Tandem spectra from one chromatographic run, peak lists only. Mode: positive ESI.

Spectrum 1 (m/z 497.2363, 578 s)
peaks:
  - [179.1068, 2]
  - [181.0824, 7]
  - [197.0795, 2]
  - [235.0980, 2]
  - [235.1299, 2]
  - [251.1255, 3]
  - [270.2806, 13]
  - [494.5294, 100]
  - [495.2576, 3]
  - [495.5339, 50]

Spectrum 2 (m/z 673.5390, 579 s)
peaks:
  - [179.0636, 4]
  - [181.0804, 5]
  - [195.0964, 4]
  - [253.1429, 4]
  - [291.1581, 3]
  - [587.5048, 4]
  - [613.5531, 3]
  - [671.3669, 4]
  - [671.5540, 4]
  - [673.5416, 100]

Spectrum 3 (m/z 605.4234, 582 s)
peaks:
  - [181.0851, 4]
  - [207.0979, 5]
  - [603.4200, 17]
  - [605.4250, 100]

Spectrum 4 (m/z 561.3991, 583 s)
peaks:
  - [179.0718, 4]
  - [181.0826, 4]
  - [211.0952, 6]
  - [255.1213, 6]
  - [293.1738, 3]
  - [311.1769, 4]
  - [323.1461, 5]
  - [559.3074, 7]
  - [559.3715, 7]
  - [561.3975, 100]

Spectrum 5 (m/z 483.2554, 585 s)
peaks:
  - [177.0891, 53]
  - [179.0694, 48]
  - [179.1044, 48]
  - [181.0811, 100]
  - [209.0781, 53]
  - [237.1075, 93]
  - [239.0877, 42]
  - [295.1522, 39]
  - [481.2444, 46]
  - [483.2538, 61]

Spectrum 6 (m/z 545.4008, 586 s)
peaks:
  - [179.0741, 4]
  - [487.3712, 4]
  - [489.3883, 3]
  - [543.3599, 4]
  - [543.3870, 5]
  - [545.4031, 100]

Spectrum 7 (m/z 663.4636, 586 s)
peaks:
  - [209.0776, 5]
  - [237.1123, 5]
  - [293.1445, 7]
  - [347.2156, 4]
  - [661.3501, 7]
  - [661.4536, 11]
  - [661.5222, 4]
  - [663.4658, 100]

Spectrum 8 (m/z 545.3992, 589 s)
peaks:
  - [181.0810, 6]
  - [195.0992, 3]
  - [487.3808, 4]
  - [529.3871, 3]
  - [542.4685, 5]
  - [543.3780, 3]
  - [543.4441, 5]
  - [545.4010, 100]

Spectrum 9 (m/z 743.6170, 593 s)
peaks:
  - [237.1068, 5]
  - [251.1230, 5]
  - [311.1429, 6]
  - [329.1596, 7]
  - [475.3781, 6]
  - [489.3952, 11]
  - [559.4662, 11]
  - [741.4230, 5]
  - [741.5913, 6]
  - [743.6214, 100]

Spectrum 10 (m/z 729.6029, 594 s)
peaks:
  - [181.0841, 3]
  - [209.0777, 5]
  - [311.1448, 5]
  - [351.1744, 3]
  - [391.2799, 6]
  - [405.2952, 12]
  - [406.3011, 4]
  - [545.4544, 28]
  - [546.4587, 7]
  - [729.5981, 100]

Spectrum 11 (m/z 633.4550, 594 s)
peaks:
  - [197.0808, 6]
  - [235.1279, 6]
  - [329.1574, 11]
  - [631.4329, 8]
  - [633.4554, 100]

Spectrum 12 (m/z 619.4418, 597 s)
peaks:
  - [181.0832, 3]
  - [293.1407, 3]
  - [313.1613, 3]
  - [329.1587, 3]
  - [349.1662, 3]
  - [477.9895, 4]
  - [558.0199, 3]
  - [617.4269, 3]
  - [617.4837, 3]
  - [619.4402, 100]

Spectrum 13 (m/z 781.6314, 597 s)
peaks:
  - [209.0832, 6]
  - [463.2969, 5]
  - [487.3760, 25]
  - [597.4826, 11]
  - [779.4183, 7]
  - [781.6340, 100]

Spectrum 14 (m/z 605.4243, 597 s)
peaks:
  - [193.0799, 4]
  - [237.1101, 7]
  - [249.1503, 5]
  - [279.1516, 6]
  - [603.4295, 5]
  - [603.4621, 8]
  - [605.4248, 100]

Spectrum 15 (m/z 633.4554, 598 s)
peaks:
  - [165.0520, 7]
  - [181.0804, 5]
  - [195.0951, 5]
  - [237.1104, 5]
  - [293.1368, 7]
  - [323.1438, 5]
  - [349.1962, 5]
  - [631.4844, 5]
  - [633.4534, 100]

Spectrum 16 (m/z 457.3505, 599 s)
peaks:
  - [163.0750, 4]
  - [181.0817, 7]
  - [209.0774, 9]
  - [267.1204, 5]
  - [269.1438, 4]
  - [309.1356, 4]
  - [325.1551, 4]
  - [403.2787, 4]
  - [457.3492, 100]

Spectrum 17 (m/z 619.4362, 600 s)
peaks:
  - [209.0787, 3]
  - [251.1245, 3]
  - [265.1062, 3]
  - [352.3599, 8]
  - [477.9861, 3]
  - [540.0233, 3]
  - [559.4332, 3]
  - [616.5324, 4]
  - [617.4290, 7]
  - [619.4371, 100]

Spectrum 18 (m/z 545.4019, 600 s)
peaks:
  - [181.0838, 6]
  - [183.0607, 4]
  - [195.0972, 5]
  - [197.0766, 4]
  - [255.1207, 3]
  - [543.3820, 3]
  - [545.4026, 100]

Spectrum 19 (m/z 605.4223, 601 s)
peaks:
  - [237.1130, 4]
  - [603.4149, 6]
  - [605.4237, 100]

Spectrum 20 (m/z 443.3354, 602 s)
peaks:
  - [181.0836, 6]
  - [183.0629, 2]
  - [197.0812, 5]
  - [235.1306, 3]
  - [237.1061, 2]
  - [255.1177, 3]
  - [293.1687, 2]
  - [441.2719, 3]
  - [441.3269, 3]
  - [443.3340, 100]

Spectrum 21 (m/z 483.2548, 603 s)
peaks:
  - [163.0727, 33]
  - [197.0776, 35]
  - [209.0779, 36]
  - [211.0908, 28]
  - [223.0935, 49]
  - [235.1284, 28]
  - [237.1105, 100]
  - [255.1173, 31]
  - [295.1513, 43]
  - [481.2440, 36]

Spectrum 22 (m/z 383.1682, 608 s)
peaks:
  - [163.0731, 39]
  - [179.0658, 39]
  - [181.0826, 85]
  - [195.0965, 51]
  - [197.0804, 56]
  - [205.0828, 39]
  - [209.0777, 100]
  - [223.0967, 81]
  - [237.1065, 41]
  - [255.1174, 96]

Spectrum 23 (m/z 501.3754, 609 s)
peaks:
  - [179.0664, 4]
  - [179.1019, 3]
  - [197.0779, 3]
  - [209.0714, 4]
  - [251.1242, 3]
  - [255.1198, 3]
  - [295.1536, 3]
  - [499.2303, 3]
  - [501.3752, 100]

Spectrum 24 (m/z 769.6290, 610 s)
peaks:
  - [447.3437, 24]
  - [448.3441, 7]
  - [449.3578, 1]
  - [489.3937, 3]
  - [585.4818, 11]
  - [586.4878, 3]
  - [587.4993, 2]
  - [727.5793, 2]
  - [766.5289, 1]
  - [769.6294, 100]

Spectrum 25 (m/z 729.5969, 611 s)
peaks:
  - [181.0818, 3]
  - [209.0747, 2]
  - [251.1236, 3]
  - [253.1010, 2]
  - [329.1550, 2]
  - [369.1884, 3]
  - [447.3444, 3]
  - [461.3597, 3]
  - [726.6849, 3]
  - [729.5978, 100]

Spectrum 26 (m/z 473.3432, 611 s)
peaks:
  - [265.1046, 3]
  - [471.3309, 6]
  - [471.3861, 4]
  - [473.3427, 100]

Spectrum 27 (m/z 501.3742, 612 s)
peaks:
  - [181.0825, 4]
  - [499.3704, 3]
  - [501.3752, 100]

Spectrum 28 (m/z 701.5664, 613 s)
peaks:
  - [181.0822, 3]
  - [197.0759, 1]
  - [209.0765, 1]
  - [267.1898, 2]
  - [329.1573, 2]
  - [433.3262, 8]
  - [434.3207, 2]
  - [699.4277, 2]
  - [699.5898, 3]
  - [701.5668, 100]

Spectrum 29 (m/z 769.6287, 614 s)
peaks:
  - [447.3410, 19]
  - [448.3472, 5]
  - [461.3562, 3]
  - [585.4786, 6]
  - [586.4913, 2]
  - [727.5950, 2]
  - [766.5224, 2]
  - [767.6789, 2]
  - [767.7482, 2]
  - [769.6271, 100]

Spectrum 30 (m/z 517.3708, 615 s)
peaks:
  - [181.0846, 4]
  - [197.0748, 3]
  - [255.1185, 4]
  - [459.3380, 3]
  - [515.3253, 7]
  - [515.3533, 9]
  - [515.4343, 3]
  - [517.3692, 100]

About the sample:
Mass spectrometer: maXis
Preparation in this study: Chemically synthesized acyl ester mixtures; LC-MS/MS on Bruker maXis HD Q-ToF, Kinetex polar C18 column, water/acetonitrile with 0.1% formic acid gradient, positive mode.
Run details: method: LC-MS/MS, maXis Q-ToF, positive mode; run type: standard; material: synthetic acyl ester mixture with fatty acid C11:1
Dataset: Synthetic mixtures of acyl esters
Tags: acyl esters, lipid
